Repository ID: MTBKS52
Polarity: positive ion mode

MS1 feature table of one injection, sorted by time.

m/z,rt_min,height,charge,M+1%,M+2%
100.962,11.35,4.1e0,-,-,-
308.054,11.35,3.0e0,-,-,-
113.020,11.36,1.5e1,-,-,-
144.986,11.36,1.3e1,-,-,-
142.988,11.37,9.9e0,-,-,-
131.968,11.37,2.0e0,-,-,-
184.990,11.38,2.7e1,-,-,-
114.012,11.38,4.1e0,-,-,-
334.238,11.40,1.3e1,-,-,-
258.893,11.40,1.1e1,-,-,-
171.995,11.40,1.1e1,-,-,-
637.200,11.40,9.1e0,-,-,-
125.967,11.40,8.7e0,-,-,-
561.157,11.40,6.2e0,-,-,-
619.251,11.41,1.0e1,-,-,-
144.983,11.42,1.1e1,-,-,-
109.524,11.42,4.1e0,-,-,-
145.958,11.42,9.8e0,-,-,-
147.984,11.42,4.1e0,-,-,-
182.980,11.43,3.0e1,-,-,-
452.247,11.43,1.5e1,-,-,-
140.958,11.43,1.0e1,-,-,-
125.973,11.43,7.1e0,-,-,-
620.267,11.43,3.0e0,-,-,-
143.961,11.44,2.8e1,-,-,-
171.996,11.44,1.2e1,-,-,-
102.122,11.44,5.1e0,-,-,-
335.259,11.45,3.4e1,-,-,-
140.998,11.45,2.7e1,-,-,-
112.960,11.45,1.1e1,-,-,-
287.125,11.45,5.1e0,-,-,-
469.234,11.46,1.9e1,-,-,-
102.029,11.46,8.1e0,-,-,-
261.218,11.47,1.5e1,-,-,-
108.023,11.47,3.0e0,-,-,-
113.017,11.48,2.5e1,-,-,-
156.987,11.48,1.0e1,-,-,-
110.522,11.48,5.1e0,-,-,-
124.961,11.48,5.1e0,-,-,-
634.187,11.48,4.1e0,-,-,-
160.966,11.48,7.5e0,-,-,-
164.000,11.48,7.1e0,-,-,-
113.515,11.48,3.0e0,-,-,-
115.966,11.49,3.0e1,-,-,-
522.282,11.49,2.8e1,-,-,-
366.380,11.49,1.5e1,-,-,-
111.983,11.49,1.3e1,-,-,-
159.965,11.49,9.1e0,-,-,-
413.208,11.49,3.0e0,-,-,-
103.959,11.51,3.0e0,-,-,-
142.986,11.52,1.1e1,-,-,-
256.924,11.52,7.1e0,-,-,-
259.209,11.52,7.1e0,-,-,-
171.142,11.52,4.1e0,-,-,-
479.293,11.53,1.4e1,-,-,-
163.985,11.53,8.1e0,-,-,-
241.886,11.53,3.4e1,-,-,-
111.523,11.53,2.7e1,-,-,-
100.012,11.53,1.0e1,-,-,-
101.009,11.54,7.9e0,-,-,-
130.007,11.54,7.1e0,-,-,-
142.955,11.54,4.1e0,-,-,-
335.262,11.55,3.5e1,-,-,-
154.987,11.55,2.4e1,-,-,-
114.014,11.55,8.4e0,-,-,-
108.958,11.56,4.1e0,-,-,-
440.365,11.56,3.0e0,-,-,-
111.519,11.57,2.9e1,-,-,-
100.957,11.57,3.0e0,-,-,-
181.003,11.57,3.0e0,-,-,-
101.505,11.58,7.1e0,-,-,-
102.098,11.58,7.1e0,-,-,-
523.288,11.59,1.0e1,-,-,-
452.247,11.59,6.1e0,-,-,-
282.912,11.59,6.0e0,-,-,-
159.968,11.59,1.3e1,-,-,-
112.960,11.59,1.2e1,-,-,-
195.133,11.60,2.0e0,-,-,-
112.518,11.61,2.5e1,-,-,-
333.251,11.61,1.8e1,-,-,-
507.276,11.61,9.1e0,-,-,-
581.326,11.61,2.0e0,-,-,-
279.230,11.62,1.5e1,-,-,-
109.514,11.62,4.1e0,-,-,-
115.965,11.63,2.1e1,-,-,-
158.002,11.63,1.2e1,-,-,-
487.250,11.64,3.2e1,-,-,-
143.965,11.64,2.9e1,-,-,-
137.970,11.64,6.1e0,-,-,-
651.203,11.64,4.1e0,-,-,-
113.016,11.64,1.6e1,-,-,-
236.933,11.64,9.1e0,-,-,-
142.964,11.64,7.3e0,-,-,-
111.520,11.65,2.5e1,-,-,-
156.994,11.65,1.1e1,-,-,-
111.913,11.65,2.0e0,-,-,-
101.071,11.66,1.3e1,-,-,-
272.891,11.66,4.1e0,-,-,-
100.011,11.68,1.2e1,-,-,-
184.987,11.69,3.1e1,-,-,-
